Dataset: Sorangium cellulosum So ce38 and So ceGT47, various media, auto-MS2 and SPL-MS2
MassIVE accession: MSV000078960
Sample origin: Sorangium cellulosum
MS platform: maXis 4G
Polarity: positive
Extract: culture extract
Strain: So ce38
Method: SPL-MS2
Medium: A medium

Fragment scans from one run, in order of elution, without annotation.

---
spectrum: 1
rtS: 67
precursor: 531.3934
mass: [152.058,153.061,266.088,267.092]
intensity: [0.35,0.05,1.00,0.16]

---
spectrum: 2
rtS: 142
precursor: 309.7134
mass: [163.050,173.128,177.068,177.102,183.113,187.087,187.109,201.123,204.134,205.098,206.101,206.812,228.172,254.190,303.204]
intensity: [0.09,0.08,0.04,0.05,0.03,0.03,0.04,0.03,0.17,1.00,0.15,0.04,0.04,0.04,0.03]

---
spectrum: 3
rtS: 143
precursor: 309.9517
mass: [163.050,173.127,177.067,177.102,187.107,191.083,204.135,205.098,206.100,254.188,303.204]
intensity: [0.07,0.03,0.04,0.09,0.02,0.02,0.08,1.00,0.12,0.02,0.02]

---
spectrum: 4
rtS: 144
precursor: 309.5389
mass: [163.051,177.064,177.102,178.105,183.114,204.135,205.097,206.101]
intensity: [0.06,0.08,0.11,0.04,0.03,0.07,1.00,0.11]

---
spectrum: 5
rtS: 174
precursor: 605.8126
mass: [233.164,240.100,258.109,277.189,277.691,278.192,340.857,363.105,409.723,410.228,454.303,460.991,531.257,553.371,605.812]
intensity: [0.06,0.06,0.09,1.00,0.54,0.08,0.05,0.06,0.05,0.06,0.08,0.06,0.06,0.06,0.06]

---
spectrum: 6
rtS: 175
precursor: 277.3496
mass: [208.144,213.124,214.128,225.122,226.154,237.125,254.151,255.153]
intensity: [0.06,1.00,0.11,0.03,0.07,0.05,0.12,0.04]

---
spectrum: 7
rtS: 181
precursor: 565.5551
mass: [200.103,201.104,216.098,217.082,218.082,233.165,234.107,234.167,261.159,262.163,270.107,287.134,288.119,305.146,306.147,313.186,332.197,334.700,339.191,344.223,349.224,388.691,389.190,460.238,460.744,460.922,461.251,478.259]
intensity: [0.45,0.07,0.21,0.28,0.07,0.72,0.34,0.12,1.00,0.12,0.07,0.10,0.29,0.17,0.08,0.12,0.30,0.07,0.07,0.11,0.07,0.18,0.09,0.12,0.09,0.11,0.09,0.08]

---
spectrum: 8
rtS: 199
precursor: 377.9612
mass: [169.135,172.087,185.164,198.066,200.082,216.079,239.149,243.088,244.090,245.093,265.120,285.095,297.158,299.208,314.181,316.129,341.125,342.177,359.135,360.137]
intensity: [0.01,0.04,0.01,0.07,0.03,0.01,0.01,1.00,0.15,0.01,0.01,0.02,0.01,0.01,0.01,0.01,0.02,0.01,0.09,0.02]

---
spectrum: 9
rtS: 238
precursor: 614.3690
mass: [185.165,213.159,216.098,228.134,241.083,258.108,259.092,276.119,295.140,299.207,300.193,311.173,313.151,317.218,329.181,384.222,403.199,410.240,412.219,413.221,418.238,428.250,429.250,513.337,525.302,540.277,541.334,542.335]
intensity: [0.43,0.74,0.69,0.17,0.16,0.72,0.69,0.79,0.62,0.20,0.25,0.20,1.00,0.18,0.63,0.23,0.19,0.46,0.75,0.21,0.24,0.65,0.26,0.20,0.21,0.35,0.65,0.21]

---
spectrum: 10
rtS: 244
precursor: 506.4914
mass: [161.093,171.112,199.144,219.149,220.153,221.157,226.152,244.162,245.129,247.144,248.147,260.160,261.164,270.183,301.193,346.212,347.215,361.217,417.247]
intensity: [0.03,0.13,0.03,0.65,0.06,0.03,0.03,0.03,0.03,1.00,0.14,0.18,0.03,0.03,0.03,0.18,0.07,0.03,0.07]

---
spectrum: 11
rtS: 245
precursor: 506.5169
mass: [161.093,171.113,199.144,219.149,220.153,247.144,248.148,260.161,261.162,318.185,346.213,347.216,359.197,385.693,407.221,411.240,414.229,417.249,421.242,426.271,426.771,427.275,435.232,452.239,455.741,478.586,491.572,493.268]
intensity: [0.06,0.12,0.07,0.90,0.22,1.00,0.25,0.18,0.04,0.05,0.20,0.08,0.05,0.05,0.04,0.04,0.08,0.05,0.04,0.13,0.07,0.08,0.06,0.05,0.06,0.08,0.05,0.04]

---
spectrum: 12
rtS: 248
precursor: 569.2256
mass: [185.128,199.108,227.102,239.114,249.098,257.125,259.092,266.124,350.145,356.145,357.147,358.159,367.172,368.156,385.182,417.210,417.711,426.215,427.217,455.212,456.216,467.734,468.233,468.735,476.740,477.241,477.741,498.265]
intensity: [0.06,0.15,0.30,0.11,0.12,0.37,0.14,0.08,0.07,0.44,0.08,0.09,0.13,0.10,0.11,0.10,0.07,0.11,0.11,0.28,0.07,0.26,0.12,0.05,1.00,0.50,0.17,0.12]

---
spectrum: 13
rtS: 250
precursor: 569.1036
mass: [185.128,199.108,227.102,239.114,249.098,257.124,259.092,350.146,356.145,357.148,358.159,367.172,368.157,377.246,379.212,385.183,417.210,417.709,426.216,427.218,455.213,456.216,467.735,468.234,476.740,477.242,477.742,498.266]
intensity: [0.06,0.11,0.21,0.08,0.06,0.40,0.06,0.06,0.40,0.06,0.10,0.11,0.09,0.06,0.05,0.10,0.10,0.06,0.08,0.08,0.22,0.06,0.21,0.12,1.00,0.53,0.17,0.12]

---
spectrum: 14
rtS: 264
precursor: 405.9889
mass: [159.114,171.114,187.108,188.110,213.123,214.127,215.129,226.156,240.133,241.137,242.186,243.188,254.150,255.153,258.145,282.181,293.196,300.192,301.192,311.208,312.210,339.205,341.218,342.221,363.188,371.715,380.878,396.752]
intensity: [0.04,0.10,0.11,0.02,1.00,0.10,0.02,0.03,0.14,0.03,0.17,0.02,0.07,0.03,0.08,0.02,0.02,0.05,0.02,0.12,0.03,0.05,0.11,0.02,0.02,0.02,0.02,0.02]

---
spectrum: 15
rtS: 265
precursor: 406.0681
mass: [159.113,171.113,187.109,188.111,209.130,213.123,214.128,226.120,226.154,240.133,241.136,242.186,243.187,244.166,249.159,254.148,254.187,258.144,278.138,295.165,300.194,303.146,311.207,339.203,341.218,342.222,378.236,396.749]
intensity: [0.05,0.10,0.12,0.03,0.04,1.00,0.19,0.03,0.05,0.10,0.07,0.15,0.03,0.04,0.10,0.05,0.04,0.11,0.04,0.10,0.06,0.03,0.08,0.06,0.24,0.04,0.04,0.04]

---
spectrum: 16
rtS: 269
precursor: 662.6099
mass: [177.088,185.128,217.134,234.108,242.115,260.125,282.183,302.147,305.674,313.151,331.162,332.164,332.197,333.166,344.161,374.868,375.205,420.720,426.233,460.222,478.229,479.233,490.919,518.273,555.298,561.800,573.303,607.306]
intensity: [0.02,0.05,0.02,0.02,0.10,0.02,0.02,0.02,0.03,0.08,1.00,0.18,0.03,0.02,0.02,0.03,0.02,0.02,0.02,0.02,0.18,0.05,0.02,0.02,0.02,0.02,0.02,0.02]

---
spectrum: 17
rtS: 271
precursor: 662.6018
mass: [185.128,217.133,234.108,242.114,302.151,305.672,313.149,331.161,332.164,332.196,345.859,360.194,374.869,375.202,389.184,394.198,406.181,460.215,478.229,479.232,529.964,545.298,561.797,562.297,573.301,599.372,613.392,650.655]
intensity: [0.06,0.03,0.06,0.05,0.04,0.03,0.12,1.00,0.12,0.04,0.03,0.03,0.08,0.05,0.03,0.03,0.03,0.03,0.26,0.08,0.03,0.03,0.03,0.03,0.04,0.03,0.05,0.03]

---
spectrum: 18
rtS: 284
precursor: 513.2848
mass: [171.113,185.130,199.181,200.183,203.141,213.122,215.138,216.144,217.142,217.194,227.176,228.179,249.161,253.218,256.201,280.205,283.144,284.152,284.196,286.137,286.177,298.212,299.216,300.221,369.284,370.287,397.281,398.283]
intensity: [0.07,0.03,0.42,0.05,0.02,0.03,0.11,0.02,0.02,0.04,0.85,0.15,0.02,0.02,0.02,0.03,0.07,0.03,0.07,0.02,0.04,1.00,0.19,0.03,0.23,0.04,0.10,0.02]

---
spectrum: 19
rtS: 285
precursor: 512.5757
mass: [171.114,185.129,199.181,200.184,213.123,215.139,217.196,227.176,228.178,229.182,235.204,253.191,253.213,281.221,284.197,285.198,298.212,299.215,300.219,312.190,327.248,352.258,369.286,370.287,397.279,398.282,475.921,485.278]
intensity: [0.02,0.03,0.34,0.06,0.02,0.08,0.03,0.67,0.13,0.03,0.02,0.02,0.02,0.02,0.06,0.02,1.00,0.22,0.03,0.02,0.03,0.02,0.09,0.02,0.09,0.03,0.03,0.02]

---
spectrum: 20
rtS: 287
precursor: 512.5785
mass: [171.112,185.128,199.181,200.183,215.139,216.140,217.195,227.176,228.179,235.205,253.192,253.216,256.200,283.142,284.196,286.176,298.212,299.215,300.219,344.193,369.285,370.287,397.281,398.283,400.187,431.758,490.758,491.258]
intensity: [0.02,0.03,0.36,0.06,0.09,0.02,0.02,0.90,0.11,0.03,0.02,0.01,0.02,0.03,0.03,0.02,1.00,0.15,0.02,0.02,0.15,0.04,0.07,0.02,0.02,0.02,0.02,0.03]

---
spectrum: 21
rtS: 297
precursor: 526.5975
mass: [191.118,199.108,201.088,219.112,227.102,228.106,233.164,240.136,242.187,249.122,277.118,347.192,363.694,364.192,372.700,373.201,374.170,375.174,381.703,382.208,408.218,417.223,417.725,418.226,459.259,460.272,487.254,518.296]
intensity: [0.20,0.22,0.08,0.14,0.71,0.09,0.09,0.08,0.17,0.13,0.24,0.40,0.11,0.08,0.25,0.11,0.83,0.15,0.14,0.07,0.10,1.00,0.46,0.08,0.11,0.13,0.17,0.12]

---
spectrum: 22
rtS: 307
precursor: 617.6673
mass: [169.098,219.150,233.130,240.133,247.144,248.148,254.150,258.145,259.147,261.123,360.229,368.160,371.228,429.237,429.737,430.237,447.258,457.284,465.212,478.739,536.299,558.808,562.316,563.302,572.342,573.350,589.290,604.656]
intensity: [0.06,0.18,0.09,0.06,0.28,0.07,0.05,1.00,0.20,0.09,0.08,0.11,0.16,0.19,0.19,0.05,0.09,0.06,0.16,0.04,0.08,0.05,0.05,0.05,0.17,0.06,0.04,0.09]

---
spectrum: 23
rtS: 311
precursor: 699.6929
mass: [185.129,227.102,280.130,356.145,417.210,429.238,455.214,458.730,467.735,518.235,519.237,527.269,536.274,536.775,537.278,541.270,541.770,598.291,598.786,599.282,607.295,607.797,608.298,608.799,609.808,610.308,646.294,696.350]
intensity: [0.19,0.19,0.07,0.16,0.13,0.13,0.15,0.07,0.13,0.14,0.07,0.09,0.92,0.43,0.17,0.12,0.08,0.10,0.12,0.13,1.00,0.63,0.24,0.11,0.34,0.26,0.08,0.08]

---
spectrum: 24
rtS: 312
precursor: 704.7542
mass: [185.129,203.138,213.160,242.111,295.138,313.152,332.195,410.240,412.219,418.240,428.249,471.225,479.734,490.300,516.312,527.268,527.767,536.273,536.776,537.277,540.277,541.331,609.808,610.310,610.812,611.310,631.340,669.318]
intensity: [0.11,0.05,0.06,0.07,0.10,0.07,0.12,0.06,0.06,0.05,0.10,0.04,0.05,0.05,0.10,0.08,0.08,1.00,0.56,0.30,0.06,0.10,0.40,0.33,0.13,0.07,0.05,0.06]

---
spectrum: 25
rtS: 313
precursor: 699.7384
mass: [185.129,199.109,227.103,356.145,455.215,466.909,467.733,468.239,518.236,527.268,536.273,536.775,537.275,537.775,541.269,554.785,555.287,555.789,572.346,598.288,598.784,603.311,607.294,607.797,608.298,609.808,610.309,610.810]
intensity: [0.07,0.08,0.11,0.17,0.10,0.07,0.14,0.10,0.10,0.11,1.00,0.42,0.17,0.11,0.11,0.14,0.13,0.07,0.10,0.12,0.09,0.06,0.74,0.51,0.19,0.38,0.25,0.14]

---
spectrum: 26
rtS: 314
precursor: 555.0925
mass: [177.102,178.108,199.107,205.098,206.098,227.103,240.135,242.188,276.135,277.118,298.138,329.181,347.192,374.171,375.175,381.705,408.217,408.717,417.223,417.725,418.226,445.208,453.244,459.259,460.275,461.278,487.254,536.272]
intensity: [0.25,0.11,0.18,0.60,0.10,0.55,0.13,0.12,0.11,0.16,0.12,0.10,0.35,0.66,0.14,0.10,0.18,0.09,1.00,0.39,0.15,0.10,0.10,0.16,0.16,0.09,0.23,0.18]

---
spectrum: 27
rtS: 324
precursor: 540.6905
mass: [185.165,186.168,199.145,199.181,200.184,213.123,213.160,214.163,215.138,227.175,228.180,229.155,230.157,262.119,267.207,281.223,312.228,313.231,314.232,326.244,327.247,397.318,398.320,415.740,416.245,425.311,511.888,512.216]
intensity: [0.18,0.03,0.03,0.14,0.02,0.02,1.00,0.14,0.08,0.41,0.07,0.19,0.05,0.04,0.03,0.03,0.81,0.18,0.02,0.31,0.09,0.10,0.04,0.05,0.02,0.13,0.02,0.03]

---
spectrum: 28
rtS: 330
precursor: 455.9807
mass: [185.168,199.181,200.184,213.161,227.175,228.177,229.155,229.180,230.158,231.172,245.186,340.163,340.256]
intensity: [0.03,1.00,0.12,0.06,0.88,0.12,0.28,0.04,0.06,0.15,0.03,0.03,0.03]

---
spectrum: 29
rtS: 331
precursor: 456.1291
mass: [185.165,199.181,200.183,213.160,227.176,228.179,229.154,230.158,231.171,232.175,326.243,340.158,340.258,370.205,406.249,410.704]
intensity: [0.04,0.84,0.13,0.03,1.00,0.12,0.24,0.04,0.18,0.02,0.03,0.01,0.04,0.02,0.02,0.02]

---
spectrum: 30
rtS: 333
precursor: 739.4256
mass: [186.088,199.181,227.175,257.124,299.172,300.173,341.218,342.222,356.145,367.172,384.259,385.181,395.228,412.255,413.257,455.214,455.325,457.336,476.741,492.939,493.268,497.345,501.549,525.340,526.339,568.298,597.333,696.356]
intensity: [0.14,0.54,0.53,0.17,0.63,0.15,0.77,0.14,0.40,0.15,0.20,0.29,0.17,1.00,0.25,0.50,0.15,0.13,0.27,0.22,0.15,0.16,0.19,0.19,0.16,0.27,0.15,0.23]

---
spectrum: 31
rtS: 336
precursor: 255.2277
mass: [153.071,171.081,181.065,182.071,184.053,197.060,198.068,199.076,200.079,209.063,210.068,211.074,226.062,227.071,228.074,237.055,238.057]
intensity: [0.04,0.05,0.22,0.03,0.03,0.06,0.05,1.00,0.15,0.07,0.04,0.04,0.03,0.84,0.10,0.36,0.06]

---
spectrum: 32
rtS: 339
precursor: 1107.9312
mass: [241.071,259.081,295.102,309.080,321.082,339.092,381.315,382.317,403.335,409.347,421.346,422.349,423.360,439.356,440.360,441.361,457.367,458.371,535.377,536.377,553.391,571.396,572.402,589.409,597.375,615.387,616.393,633.398]
intensity: [0.06,0.11,0.09,0.04,0.05,0.06,0.09,0.04,0.04,0.05,0.56,0.14,0.05,1.00,0.31,0.09,0.36,0.10,0.04,0.04,0.06,0.11,0.04,0.04,0.11,0.12,0.08,0.06]

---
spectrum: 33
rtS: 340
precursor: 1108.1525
mass: [163.060,219.173,259.081,295.102,339.093,364.307,381.316,403.334,409.347,421.346,422.349,423.361,439.357,440.358,441.364,455.353,457.367,458.369,535.376,553.387,561.285,571.399,589.404,597.375,615.383,633.399,753.606,801.101]
intensity: [0.05,0.06,0.11,0.14,0.07,0.05,0.11,0.08,0.07,0.49,0.15,0.06,1.00,0.42,0.06,0.08,0.52,0.13,0.06,0.08,0.06,0.12,0.11,0.10,0.12,0.06,0.05,0.05]

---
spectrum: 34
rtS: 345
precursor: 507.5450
mass: [217.134,218.137,245.128,246.132,263.140,264.144,360.191,361.192,392.197,393.198,491.237,496.887]
intensity: [0.75,0.09,1.00,0.10,0.29,0.04,0.22,0.04,0.23,0.06,0.03,0.03]

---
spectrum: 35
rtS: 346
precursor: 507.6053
mass: [217.134,218.136,245.128,246.132,247.134,263.139,264.145,360.192,361.194,362.195,392.196,393.200,410.211,457.262,497.218,501.554,501.884,502.218,503.212]
intensity: [0.81,0.16,1.00,0.16,0.02,0.34,0.08,0.21,0.05,0.02,0.19,0.05,0.02,0.02,0.02,0.02,0.03,0.03,0.02]

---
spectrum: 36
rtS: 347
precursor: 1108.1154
mass: [163.060,219.175,273.061,309.081,321.082,325.113,339.092,381.314,403.335,409.346,421.346,422.350,423.359,439.357,440.360,441.362,457.367,458.370,553.388,571.398,572.400,579.366,589.409,597.377,598.382,615.386,616.389,633.399]
intensity: [0.05,0.03,0.03,0.04,0.08,0.04,0.09,0.06,0.06,0.04,0.59,0.22,0.09,1.00,0.33,0.06,0.20,0.06,0.07,0.12,0.05,0.03,0.06,0.11,0.04,0.10,0.04,0.03]

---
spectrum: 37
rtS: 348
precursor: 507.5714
mass: [217.134,218.137,219.139,245.128,246.132,247.133,263.139,264.141,323.136,360.192,361.195,364.201,375.191,392.197,393.200,410.209,411.210,457.260,468.251,501.550,501.883,502.213,502.549,502.882,503.217]
intensity: [0.67,0.08,0.02,1.00,0.15,0.02,0.27,0.04,0.01,0.22,0.05,0.01,0.01,0.21,0.07,0.04,0.03,0.03,0.01,0.07,0.03,0.05,0.03,0.01,0.01]

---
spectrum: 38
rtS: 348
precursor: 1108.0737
mass: [163.060,313.252,321.080,325.111,339.094,381.314,403.336,409.345,421.346,422.349,423.359,437.342,439.356,440.360,441.364,457.366,458.370,553.385,554.390,571.398,572.401,589.407,590.407,597.376,598.379,615.388,616.392,633.398]
intensity: [0.10,0.04,0.12,0.06,0.08,0.09,0.07,0.06,0.80,0.21,0.11,0.04,1.00,0.37,0.06,0.21,0.08,0.04,0.07,0.15,0.04,0.10,0.04,0.12,0.05,0.10,0.07,0.07]

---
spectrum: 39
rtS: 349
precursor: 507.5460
mass: [217.134,218.137,219.139,245.128,246.132,247.137,263.139,264.142,323.137,344.855,360.192,361.195,364.202,392.196,393.200,394.201,410.207,472.781,484.216,489.250,500.889,501.220,501.548,501.883,502.215,502.553]
intensity: [0.79,0.12,0.03,1.00,0.16,0.01,0.36,0.07,0.01,0.02,0.20,0.05,0.02,0.28,0.08,0.02,0.03,0.02,0.02,0.02,0.02,0.03,0.04,0.03,0.02,0.02]

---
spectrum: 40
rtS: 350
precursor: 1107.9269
mass: [163.060,219.174,245.128,295.103,309.085,321.080,339.092,360.191,381.310,403.337,409.348,421.346,422.349,423.356,424.363,439.356,440.359,441.362,457.368,458.366,507.259,553.385,571.398,572.400,579.369,589.411,597.378,615.384]
intensity: [0.07,0.06,0.07,0.08,0.06,0.10,0.11,0.05,0.09,0.06,0.07,0.47,0.28,0.10,0.06,1.00,0.36,0.11,0.26,0.08,0.05,0.09,0.09,0.05,0.06,0.08,0.10,0.10]

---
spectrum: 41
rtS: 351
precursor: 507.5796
mass: [217.134,218.138,233.164,245.128,246.131,247.132,261.157,263.139,264.141,330.182,360.192,361.195,392.197,393.198,394.206,410.207,411.211,472.780,473.265,501.223,501.552,501.882,502.214,502.890,503.213]
intensity: [0.55,0.12,0.02,1.00,0.19,0.02,0.02,0.31,0.04,0.02,0.18,0.08,0.16,0.06,0.02,0.02,0.02,0.03,0.02,0.02,0.03,0.02,0.02,0.02,0.02]

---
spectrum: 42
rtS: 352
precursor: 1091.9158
mass: [285.074,305.086,323.095,403.338,405.353,409.346,421.345,422.349,439.356,440.360,457.364,458.368,501.548,501.882,506.218,506.557,506.888,507.222,507.260,507.552,553.386,561.279,571.401,589.412,597.378,615.386,759.831,923.738]
intensity: [0.08,0.06,0.09,0.11,0.06,0.07,0.69,0.32,1.00,0.33,0.29,0.19,0.08,0.07,0.14,0.16,0.14,0.13,0.08,0.08,0.07,0.07,0.07,0.07,0.14,0.14,0.06,0.06]

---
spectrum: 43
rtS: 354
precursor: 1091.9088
mass: [285.075,305.087,381.314,403.336,421.346,422.349,423.359,439.356,440.360,441.364,457.366,458.369,506.220,506.556,506.887,507.220,507.552,508.216,553.385,554.396,571.398,597.375,615.386,758.828,759.331,759.828,760.325,762.706]
intensity: [0.06,0.07,0.09,0.06,0.58,0.20,0.07,1.00,0.33,0.08,0.21,0.09,0.26,0.21,0.22,0.24,0.12,0.06,0.06,0.06,0.08,0.09,0.10,0.12,0.12,0.11,0.08,0.06]

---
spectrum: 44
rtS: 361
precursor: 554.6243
mass: [185.163,199.181,213.159,227.113,227.176,228.177,229.155,230.160,295.236,310.211,326.243,327.247,411.328,439.326,441.297,464.753,500.887,501.225,501.554,501.889,502.223,502.557,507.563,518.260,546.305]
intensity: [0.08,0.32,0.08,0.13,1.00,0.15,0.33,0.06,0.05,0.05,0.78,0.14,0.07,0.07,0.05,0.06,0.36,0.25,0.28,0.13,0.09,0.10,0.06,0.06,0.07]

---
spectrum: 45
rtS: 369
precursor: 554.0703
mass: [176.108,186.092,187.145,209.104,215.139,221.128,227.114,228.117,231.112,243.134,249.098,249.123,267.108,277.118,338.145,344.181,344.197,356.156,390.200,391.204,469.240,491.248,506.221,506.555,506.887,507.222,507.555,519.240]
intensity: [0.17,0.09,0.18,0.09,0.29,0.80,1.00,0.12,0.38,0.44,0.19,0.57,0.31,0.21,0.16,0.17,0.22,0.54,0.27,0.11,0.23,0.14,0.50,0.40,0.47,0.30,0.22,0.10]

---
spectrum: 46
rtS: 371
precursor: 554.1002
mass: [176.107,187.144,209.104,215.139,221.103,221.128,222.132,227.114,228.117,231.113,233.165,243.134,249.099,249.123,250.126,267.108,277.118,338.145,344.191,356.156,357.159,390.202,391.206,469.239,506.224,506.556,506.884,507.221]
intensity: [0.21,0.15,0.10,0.33,0.12,0.83,0.13,1.00,0.15,0.36,0.12,0.35,0.11,0.60,0.16,0.25,0.18,0.29,0.19,0.53,0.11,0.38,0.10,0.24,0.11,0.17,0.14,0.13]

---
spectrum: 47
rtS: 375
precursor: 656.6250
mass: [166.086,176.106,187.145,215.139,221.128,225.124,231.113,232.116,243.134,244.137,249.123,250.127,277.118,278.121,295.129,296.130,344.196,345.199,362.206,390.201,408.212,463.251,464.255,473.237,491.249,492.252,509.257,550.824]
intensity: [0.07,0.09,0.08,0.36,0.49,0.10,0.95,0.15,0.81,0.08,0.62,0.10,0.73,0.08,0.27,0.07,1.00,0.29,0.19,0.10,0.26,0.24,0.08,0.07,0.37,0.07,0.07,0.08]

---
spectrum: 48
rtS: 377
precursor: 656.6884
mass: [215.139,221.128,231.113,232.114,243.134,244.137,249.124,250.125,277.118,278.121,295.129,316.202,344.196,345.198,362.207,378.164,390.203,408.213,463.255,473.238,491.249,492.251,506.892,507.227,507.558,507.895,508.227,509.259]
intensity: [0.48,0.39,1.00,0.15,0.75,0.10,0.77,0.09,0.91,0.14,0.45,0.08,0.90,0.25,0.23,0.11,0.15,0.27,0.18,0.08,0.35,0.16,0.10,0.11,0.14,0.12,0.12,0.11]

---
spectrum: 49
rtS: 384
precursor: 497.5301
mass: [149.133,151.149,155.142,163.149,169.159,177.166,187.170,211.167,219.210,220.215,227.160,229.180,230.184,237.221,238.225,241.180,243.196,245.174,255.232,256.234,259.190,311.258,312.260,329.269,330.273,347.279,355.854,365.290]
intensity: [0.03,0.04,0.04,0.06,0.04,0.05,0.03,0.04,0.44,0.08,0.03,0.34,0.04,1.00,0.19,0.05,0.17,0.05,0.45,0.08,0.14,0.42,0.11,0.47,0.10,0.08,0.03,0.04]

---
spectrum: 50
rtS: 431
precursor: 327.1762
mass: [208.984,209.992,222.999,234.999,236.006,237.016,249.016,273.054,278.181,291.062,292.064,293.058,309.073,310.074]
intensity: [0.08,0.09,0.03,0.03,0.03,0.04,0.06,0.05,0.03,1.00,0.14,0.05,0.16,0.06]

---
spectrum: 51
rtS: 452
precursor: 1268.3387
mass: [161.080,161.118,225.112,239.089,253.108,257.102,271.117,289.126,303.143,307.139,308.142,321.154,321.191,322.156,322.192,323.132,323.158,349.222,431.188,439.178,467.210,468.211,469.191,481.229,481.263,483.205,591.272,1167.567]
intensity: [0.07,0.06,0.06,0.06,0.15,0.07,0.40,0.11,0.06,0.23,0.08,1.00,0.28,0.14,0.07,0.12,0.08,0.05,0.14,0.07,0.14,0.05,0.06,0.07,0.11,0.05,0.05,0.06]
